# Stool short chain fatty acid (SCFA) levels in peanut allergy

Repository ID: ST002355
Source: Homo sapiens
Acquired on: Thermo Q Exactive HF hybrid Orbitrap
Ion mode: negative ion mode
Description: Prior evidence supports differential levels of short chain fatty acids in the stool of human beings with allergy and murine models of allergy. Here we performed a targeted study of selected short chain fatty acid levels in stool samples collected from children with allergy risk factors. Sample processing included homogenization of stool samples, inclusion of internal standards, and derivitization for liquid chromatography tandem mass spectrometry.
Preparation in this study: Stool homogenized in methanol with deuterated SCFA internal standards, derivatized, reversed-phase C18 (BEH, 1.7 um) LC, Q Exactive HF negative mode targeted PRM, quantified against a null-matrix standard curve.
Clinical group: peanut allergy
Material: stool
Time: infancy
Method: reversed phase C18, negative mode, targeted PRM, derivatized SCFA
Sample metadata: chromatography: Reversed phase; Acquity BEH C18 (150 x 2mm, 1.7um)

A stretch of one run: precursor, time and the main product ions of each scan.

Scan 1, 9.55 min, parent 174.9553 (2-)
 mass/charge        Abund
-------------------------
    118.9651          218
    146.9602         1000
    174.9554          103

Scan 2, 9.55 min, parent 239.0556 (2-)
 mass/charge        Abund
-------------------------
     71.0681           43
    106.0282           25
    107.0363           45
    122.0239           72
    122.0471           21
    137.0346         1000
    150.0185           47
    151.0499           65
    152.0456          637
    164.0583           33
    166.0719           22
    178.0247           37
    192.1208           28
    196.1164          408
    221.1113           57

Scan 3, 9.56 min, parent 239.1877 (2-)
 mass/charge        Abund
-------------------------
     71.0680           41
    106.0284           45
    107.0361           53
    122.0232           74
    137.0345         1000
    150.0186           39
    151.0506           69
    152.0455          562
    164.0577           30
    178.0249           33
    192.1206           27
    196.1163          351
    221.1111           66

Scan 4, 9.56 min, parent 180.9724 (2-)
 mass/charge        Abund
-------------------------
     92.9926          323
    108.5802           21
    112.9844          821
    136.9825         1000
    180.9727          199

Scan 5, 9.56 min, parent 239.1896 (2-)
 mass/charge        Abund
-------------------------
     71.0683           49
    106.0287           35
    107.0366           56
    122.0235           60
    137.0345         1000
    150.0182           37
    151.0504           94
    152.0456          631
    164.0581           30
    166.0724           26
    178.0252           36
    192.1211           31
    196.1166          370
    221.1115           64

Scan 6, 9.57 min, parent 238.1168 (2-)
 mass/charge        Abund
-------------------------
     50.3114           11
     62.2401           11
     79.9003           15
    107.0364           13
    122.0232           19
    137.0345          347
    150.0180           15
    151.0376           10
    151.0500           30
    152.0456          202
    164.0585           13
    178.0250           15
    195.1105          112
    196.1160           17
    206.2458           10
    220.1070           16
    238.1163         1000

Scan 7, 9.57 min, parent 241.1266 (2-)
 mass/charge        Abund
-------------------------
     63.2480            7
     71.0680            9
     80.7208            7
     86.7134            7
    123.0272            9
    124.0286           13
    126.3611            9
    137.0346           98
    138.0385           99
    139.0396          147
    152.0450           54
    153.0485           50
    154.0506           95
    169.0855            7
    180.0295           10
    196.1169           16
    197.1193           15
    197.1541           24
    198.1223           91
    223.1181           12
    234.0827            8
    241.1279         1000

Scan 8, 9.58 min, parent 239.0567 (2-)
 mass/charge        Abund
-------------------------
     71.0681           35
     92.0258           20
    106.0286           31
    107.0365           52
    122.0235           53
    137.0346         1000
    146.0478           23
    150.0181           31
    151.0505          103
    152.0456          680
    164.0588           35
    178.0248           47
    192.1211           24
    196.1167          418
    221.1115           70

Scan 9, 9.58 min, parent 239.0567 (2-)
 mass/charge        Abund
-------------------------
     71.0682           47
    106.0286           33
    107.0364           43
    122.0235           74
    137.0346         1000
    146.0475           23
    150.0187           47
    151.0500           77
    152.0456          614
    164.0586           34
    178.0251           44
    196.1164          375
    221.1111           50

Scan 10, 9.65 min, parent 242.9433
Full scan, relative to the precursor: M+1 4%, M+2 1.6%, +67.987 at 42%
 mass/charge        Abund
-------------------------
     77.9357           21
    118.9650           45
    146.9602          609
    174.9553         1000

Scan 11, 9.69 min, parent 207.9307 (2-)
 mass/charge        Abund
-------------------------
     65.0837           54
     87.9241          799
     88.9315           99
    103.9190         1000
    104.9266          115
    105.9348           88
    107.2265           61
    119.2099           82
    123.9447          110
    127.4545           62
    137.0337           75
    179.9353          209

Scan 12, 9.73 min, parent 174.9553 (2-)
 mass/charge        Abund
-------------------------
    116.9276           23
    118.9651          202
    146.9601         1000
    174.9553          105

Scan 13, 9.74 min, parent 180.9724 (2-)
 mass/charge        Abund
-------------------------
     85.5460           21
     89.5281           23
     92.9926          389
    105.3384           25
    112.9845          929
    124.0153           86
    136.9826         1000
    160.4465           22
    180.9729          233

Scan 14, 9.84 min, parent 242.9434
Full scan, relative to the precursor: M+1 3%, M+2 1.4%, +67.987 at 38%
 mass/charge        Abund
-------------------------
     76.8807           21
    118.9651           38
    146.9601          660
    174.9553         1000

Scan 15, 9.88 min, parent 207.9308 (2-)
 mass/charge        Abund
-------------------------
     55.5075           58
     56.5767           57
     63.8019           68
     66.4049           76
     87.9242          729
    103.9192         1000
    104.9271           94
    105.9343           79
    122.7217           70
    123.6670           65
    123.9451          124
    179.9348          215
    223.0508           60

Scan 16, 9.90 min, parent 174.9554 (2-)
 mass/charge        Abund
-------------------------
    118.9652          211
    146.9601         1000
    174.9553          103

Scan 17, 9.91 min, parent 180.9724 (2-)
 mass/charge        Abund
-------------------------
     57.1174           21
     57.1203           30
     57.2455           23
     65.3771           22
     68.0178           27
     81.9199           22
     92.9925          359
    112.9844          837
    136.9826         1000
    180.9730          268

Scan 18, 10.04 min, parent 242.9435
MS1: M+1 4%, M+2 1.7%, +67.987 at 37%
 mass/charge        Abund
-------------------------
    118.9657           43
    146.9601          645
    148.8873           24
    174.9553         1000
    200.0483           21
    209.8338           23

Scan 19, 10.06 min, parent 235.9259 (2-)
 mass/charge        Abund
-------------------------
     53.5480           38
     59.3505           28
     84.3152           33
     87.9241          532
     88.7330           34
     88.9319          151
     90.9476           64
     94.3236           38
    101.9397           54
    102.9475          336
    103.9190         1000
    104.9270           63
    105.9350           65
    106.9425          112
    123.9452           80
    145.9293           78
    146.9378          380
    164.9300          113
    170.5036           31
    176.6344           32
    190.9275          107

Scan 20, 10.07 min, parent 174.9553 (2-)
 mass/charge        Abund
-------------------------
    116.9275           30
    118.9651          201
    146.9602         1000
    174.9552          100

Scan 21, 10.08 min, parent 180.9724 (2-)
 mass/charge        Abund
-------------------------
     55.2667           21
     62.2147           23
     66.8884           22
     70.1362           21
     73.9645           21
     75.3108           21
     87.0489           21
     92.9926          358
     96.2333           22
     99.1535           22
    102.1868           22
    112.5221           22
    112.9844          817
    136.9825         1000
    180.9724          216
    193.0771           25

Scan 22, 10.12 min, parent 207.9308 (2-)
 mass/charge        Abund
-------------------------
     51.2303           82
     51.5009           56
     63.3676           55
     63.5912           63
     87.9242          879
    103.9190         1000
    104.9267           94
    105.9349          119
    123.9458           82
    158.3406           65
    179.9351          210

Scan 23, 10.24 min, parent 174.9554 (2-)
 mass/charge        Abund
-------------------------
    116.9273           24
    118.9651          207
    146.9601         1000
    174.9553           92

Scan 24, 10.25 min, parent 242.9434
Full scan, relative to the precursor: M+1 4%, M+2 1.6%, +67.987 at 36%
 mass/charge        Abund
-------------------------
    118.9649           41
    134.0160           22
    146.9602          664
    174.9552         1000

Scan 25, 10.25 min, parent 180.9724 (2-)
 mass/charge        Abund
-------------------------
     57.1238           22
     71.5860           20
     86.9596           24
     92.9926          329
    112.9844          782
    128.3264           21
    133.5710           26
    136.9825         1000
    137.1601           23
    152.9170           35
    180.9725          201

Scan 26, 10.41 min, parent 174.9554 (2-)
 mass/charge        Abund
-------------------------
    116.9275           27
    118.9651          202
    146.9602         1000
    174.9553           98

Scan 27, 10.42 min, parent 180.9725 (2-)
 mass/charge        Abund
-------------------------
     57.1200           26
     57.4752           20
     60.3138           20
     65.3812           20
     92.9926          350
    112.9845          853
    135.6510           23
    136.9825         1000
    180.9726          237

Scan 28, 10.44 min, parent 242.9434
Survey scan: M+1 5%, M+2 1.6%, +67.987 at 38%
 mass/charge        Abund
-------------------------
    116.9268           20
    118.9650           55
    146.9602          694
    174.9553         1000
    181.1591           26

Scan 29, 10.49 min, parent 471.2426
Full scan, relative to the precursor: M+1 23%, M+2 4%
 mass/charge        Abund
-------------------------
     56.9313           15
     96.9589          420
    191.1773           17
    233.0304           15
    237.7825           17
    284.2619           17
    471.2425         1000

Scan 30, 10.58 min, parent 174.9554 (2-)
 mass/charge        Abund
-------------------------
    116.9273           32
    118.9652          213
    146.9602         1000
    174.9554          107

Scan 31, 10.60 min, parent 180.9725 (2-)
 mass/charge        Abund
-------------------------
     54.4472           25
     90.7295           26
     92.9926          364
    112.9845          875
    136.9826         1000
    180.9728          250

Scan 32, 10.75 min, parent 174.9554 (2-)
 mass/charge        Abund
-------------------------
    116.9274           34
    118.9651          216
    146.9602         1000
    174.9553          100

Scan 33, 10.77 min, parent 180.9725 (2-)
 mass/charge        Abund
-------------------------
     59.6659           20
     64.6117           20
     69.6659           22
     77.2346           22
     89.6095           25
     90.9153           21
     92.9926          367
     97.3279           23
    112.9845          891
    114.0466           23
    114.4125           22
    124.3871           23
    130.7696           24
    134.6805           25
    136.9826         1000
    180.9732          219

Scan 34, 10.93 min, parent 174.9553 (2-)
 mass/charge        Abund
-------------------------
    116.9274           38
    118.9651          219
    146.9601         1000
    174.9553          107

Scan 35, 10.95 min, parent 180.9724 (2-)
 mass/charge        Abund
-------------------------
     53.1096           21
     63.3329           23
     65.3770           26
     65.3814           21
     81.9715           22
     92.9927          377
    103.3773           21
    112.9845          858
    136.9826         1000
    180.9729          209
    194.5020           22
